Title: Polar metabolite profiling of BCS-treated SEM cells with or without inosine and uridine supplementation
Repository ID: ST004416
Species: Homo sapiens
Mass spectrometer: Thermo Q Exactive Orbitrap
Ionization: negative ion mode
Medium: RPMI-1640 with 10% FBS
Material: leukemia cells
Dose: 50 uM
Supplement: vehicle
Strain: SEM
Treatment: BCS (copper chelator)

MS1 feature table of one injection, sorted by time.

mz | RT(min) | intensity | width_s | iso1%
134.867 | 8.75 | 2.0e5 | 14 | -
506.084 | 8.75 | 1.7e5 | 11 | -
137.042 | 8.77 | 8.1e5 | 16 | -
132.032 | 8.77 | 7.5e5 | 15 | -
78.959 | 8.77 | 5.5e5 | 16 | -
295.885 | 8.77 | 4.3e5 | 7 | -
319.048 | 8.77 | 3.5e5 | 11 | -
261.073 | 8.77 | 3.0e5 | 12 | -
98.967 | 8.77 | 2.2e5 | 30 | -
567.983 | 8.77 | 2.2e5 | 14 | -
248.984 | 8.77 | 2.0e5 | 10 | -
343.020 | 8.79 | 1.0e6 | 12 | -
110.026 | 8.79 | 7.3e5 | 108 | -
369.021 | 8.79 | 5.0e5 | 13 | -
339.200 | 8.79 | 4.5e5 | 43 | -
389.053 | 8.79 | 2.8e5 | 16 | -
123.903 | 8.79 | 2.3e5 | 18 | -
335.062 | 8.81 | 6.4e5 | 20 | -
355.024 | 8.81 | 4.9e5 | 14 | -
320.062 | 8.81 | 3.6e5 | 16 | -
331.031 | 8.81 | 2.5e5 | 13 | -
453.015 | 8.81 | 2.3e5 | 18 | -
354.028 | 8.81 | 1.7e5 | 8 | -
206.031 | 8.81 | 1.7e5 | 6 | -
109.042 | 8.81 | 1.5e5 | 10 | -
489.069 | 8.83 | 9.6e5 | 32 | -
395.083 | 8.83 | 3.0e5 | 20 | -
203.021 | 8.83 | 2.3e5 | 15 | -
394.979 | 8.83 | 1.8e5 | 12 | -
363.056 | 8.85 | 8.3e5 | 15 | -
122.026 | 8.85 | 3.7e5 | 61 | -
221.031 | 8.85 | 2.4e5 | 21 | -
226.997 | 8.85 | 2.2e5 | 10 | -
113.993 | 8.85 | 2.2e5 | 10 | -
96.009 | 8.85 | 1.3e5 | 22 | -
81.046 | 8.85 | 1.1e5 | 21 | -
89.024 | 8.87 | 1.5e6 | 30 | -
566.979 | 8.87 | 7.9e5 | 13 | -
389.033 | 8.87 | 5.1e5 | 23 | -
258.985 | 8.87 | 4.3e5 | 17 | -
551.069 | 8.87 | 4.3e5 | 8 | -
229.987 | 8.87 | 3.8e5 | 13 | -
425.085 | 8.87 | 3.3e5 | 18 | -
260.992 | 8.87 | 3.1e5 | 14 | -
550.117 | 8.87 | 2.4e5 | 20 | -
350.975 | 8.87 | 2.3e5 | 8 | -
175.085 | 8.88 | 8.6e5 | 8 | -
205.036 | 8.88 | 4.5e5 | 13 | -
364.991 | 8.88 | 3.3e5 | 15 | -
405.067 | 8.88 | 2.5e5 | 14 | -
170.010 | 8.88 | 2.1e5 | 12 | -
322.980 | 8.88 | 1.7e5 | 7 | -
454.092 | 8.88 | 1.6e5 | 12 | -
143.109 | 8.88 | 1.3e5 | 21 | -
477.069 | 8.90 | 5.6e5 | 24 | -
297.082 | 8.90 | 2.1e5 | 7 | -
134.049 | 8.92 | 2.7e5 | 38 | -
494.083 | 8.92 | 2.6e5 | 14 | -
200.987 | 8.92 | 2.1e5 | 6 | -
405.048 | 8.92 | 1.8e5 | 18 | -
495.079 | 8.94 | 1.1e6 | 17 | 25
278.998 | 8.94 | 4.6e5 | 25 | -
493.064 | 8.94 | 2.8e5 | 13 | -
166.055 | 8.94 | 2.6e5 | 40 | -
229.036 | 8.94 | 2.0e5 | 15 | -
137.037 | 8.94 | 1.8e5 | 24 | -
200.998 | 8.94 | 1.7e5 | 56 | -
360.026 | 8.94 | 1.2e5 | 5 | -
345.045 | 8.94 | 1.2e5 | 12 | -
80.965 | 8.96 | 1.1e6 | 172 | -
505.064 | 8.96 | 6.6e5 | 51 | -
297.883 | 8.96 | 3.5e5 | 21 | -
139.024 | 8.96 | 1.3e5 | 16 | -
471.025 | 8.98 | 3.2e5 | 21 | -
311.062 | 8.98 | 2.7e5 | 21 | -
242.176 | 8.98 | 2.2e5 | 102 | -
123.010 | 8.98 | 1.7e5 | 17 | -
396.068 | 8.98 | 1.4e5 | 20 | -
268.075 | 8.98 | 1.3e5 | 16 | -
370.059 | 8.98 | 1.1e5 | 7 | -
529.084 | 9.00 | 4.4e5 | 16 | -
377.053 | 9.00 | 4.2e5 | 12 | -
193.036 | 9.00 | 3.5e5 | 24 | -
218.031 | 9.00 | 2.7e5 | 39 | -
323.029 | 9.00 | 2.4e5 | 13 | -
329.051 | 9.00 | 2.1e5 | 20 | -
278.002 | 9.00 | 1.4e5 | 7 | -
269.030 | 9.00 | 1.1e5 | 9 | -
331.048 | 9.02 | 7.8e5 | 12 | -
249.062 | 9.02 | 7.8e5 | 16 | -
511.074 | 9.02 | 4.1e5 | 20 | -
467.085 | 9.02 | 3.4e5 | 30 | -
78.959 | 9.02 | 2.5e5 | 14 | -
294.050 | 9.02 | 2.1e5 | 15 | -
334.047 | 9.02 | 1.7e5 | 9 | -
238.979 | 9.02 | 1.5e5 | 25 | -
322.980 | 9.02 | 1.5e5 | 13 | -
483.080 | 9.02 | 1.2e5 | 7 | -
333.027 | 9.02 | 1.2e5 | 9 | -
248.973 | 9.02 | 1.0e5 | 7 | -
267.072 | 9.04 | 1.0e6 | 17 | -
387.067 | 9.04 | 5.4e5 | 27 | -
409.008 | 9.04 | 3.0e5 | 25 | -
129.016 | 9.04 | 1.8e5 | 7 | -
326.188 | 9.04 | 1.6e5 | 60 | -
149.047 | 9.04 | 1.6e5 | 17 | -
251.041 | 9.04 | 1.4e5 | 8 | -
447.991 | 9.04 | 1.3e5 | 14 | -
528.088 | 9.04 | 1.3e5 | 8 | -
151.005 | 9.04 | 1.2e5 | 16 | -
111.021 | 9.04 | 1.0e5 | 15 | -
513.091 | 9.04 | 1.0e5 | 6 | -
322.050 | 9.04 | 9.1e4 | 8 | -
265.056 | 9.06 | 1.3e6 | 18 | 11
118.024 | 9.06 | 4.0e5 | 14 | -
189.041 | 9.06 | 2.5e5 | 24 | -
258.038 | 9.06 | 2.3e5 | 14 | -
330.052 | 9.06 | 1.9e5 | 12 | -
481.039 | 9.06 | 1.3e5 | 23 | -
83.014 | 9.08 | 1.4e6 | 7 | -
428.950 | 9.08 | 2.4e5 | 30 | -
124.989 | 9.08 | 1.2e5 | 13 | -
302.533 | 9.10 | 9.7e5 | 15 | 41
164.058 | 9.10 | 5.0e5 | 27 | -
191.029 | 9.10 | 3.7e5 | 8 | -
219.051 | 9.10 | 3.2e5 | 18 | -
346.056 | 9.10 | 2.8e5 | 18 | -
256.236 | 9.10 | 2.6e5 | 44 | -
170.995 | 9.10 | 2.1e5 | 23 | -
215.978 | 9.10 | 2.0e5 | 31 | -
303.053 | 9.10 | 1.8e5 | 13 | -
351.038 | 9.10 | 1.6e5 | 20 | -
71.014 | 9.12 | 1.4e6 | 14 | -
275.041 | 9.12 | 9.0e5 | 38 | -
73.029 | 9.12 | 6.3e5 | 10 | -
364.057 | 9.12 | 5.0e5 | 12 | -
168.992 | 9.12 | 4.6e5 | 15 | -
613.142 | 9.12 | 4.1e5 | 18 | -
395.027 | 9.12 | 2.3e5 | 16 | -
359.062 | 9.12 | 2.2e5 | 27 | -
289.020 | 9.12 | 1.7e5 | 7 | -
312.172 | 9.12 | 1.5e5 | 12 | -
87.006 | 9.13 | 4.4e5 | 16 | -
129.015 | 9.13 | 2.8e5 | 6 | -
191.057 | 9.13 | 1.5e5 | 14 | -
423.023 | 9.13 | 1.3e5 | 13 | -
628.058 | 9.13 | 8.3e4 | 8 | -
365.053 | 9.15 | 1.6e6 | 15 | 15
75.009 | 9.15 | 1.6e6 | 8 | -
345.023 | 9.15 | 3.9e5 | 12 | -
557.081 | 9.15 | 2.4e5 | 39 | -
426.041 | 9.15 | 2.3e5 | 8 | -
169.009 | 9.15 | 1.3e5 | 18 | -
175.087 | 9.17 | 1.1e6 | 6 | -
191.011 | 9.17 | 7.5e5 | 23 | -
585.076 | 9.17 | 6.0e5 | 16 | -
570.998 | 9.17 | 5.6e5 | 3 | -
174.962 | 9.17 | 5.0e5 | 5 | -
567.065 | 9.17 | 4.4e5 | 6 | -
327.034 | 9.17 | 3.7e5 | 21 | -
191.090 | 9.17 | 3.5e5 | 22 | -
383.064 | 9.17 | 3.1e5 | 17 | -
147.078 | 9.17 | 2.7e5 | 23 | -
216.020 | 9.17 | 2.6e5 | 23 | -
353.053 | 9.17 | 2.5e5 | 36 | -
173.027 | 9.17 | 2.5e5 | 14 | -
341.062 | 9.17 | 2.2e5 | 28 | -
601.035 | 9.17 | 1.9e5 | 25 | -
407.044 | 9.17 | 1.7e5 | 22 | -
381.542 | 9.17 | 1.6e5 | 12 | -
339.959 | 9.17 | 1.6e5 | 21 | -
564.963 | 9.17 | 1.5e5 | 17 | -
168.044 | 9.17 | 1.3e5 | 10 | -
361.018 | 9.19 | 1.0e6 | 15 | 15
281.028 | 9.19 | 4.0e5 | 22 | -
541.085 | 9.19 | 3.0e5 | 22 | -
129.059 | 9.19 | 2.1e5 | 12 | -
128.000 | 9.19 | 1.8e5 | 45 | -
165.045 | 9.19 | 1.6e5 | 15 | -
153.032 | 9.19 | 1.6e5 | 67 | -
487.094 | 9.19 | 1.4e5 | 20 | -
340.203 | 9.19 | 1.4e5 | 16 | -
87.030 | 9.19 | 1.3e5 | 22 | -
213.002 | 9.21 | 3.3e5 | 13 | -
235.027 | 9.21 | 1.3e5 | 20 | -
129.015 | 9.23 | 4.9e5 | 10 | -
227.961 | 9.23 | 3.2e5 | 14 | -
559.097 | 9.23 | 3.2e5 | 29 | -
253.050 | 9.23 | 2.7e5 | 17 | -
251.017 | 9.23 | 2.4e5 | 23 | -
301.018 | 9.23 | 1.9e5 | 16 | -
423.039 | 9.25 | 1.3e6 | 20 | -
617.032 | 9.25 | 9.2e5 | 14 | -
755.079 | 9.25 | 2.9e5 | 12 | -
409.015 | 9.25 | 2.5e5 | 10 | -
583.025 | 9.25 | 2.3e5 | 21 | -
259.046 | 9.25 | 2.1e5 | 22 | -
439.013 | 9.25 | 1.8e5 | 12 | -
381.032 | 9.25 | 1.6e5 | 16 | -
317.049 | 9.25 | 1.5e5 | 12 | -
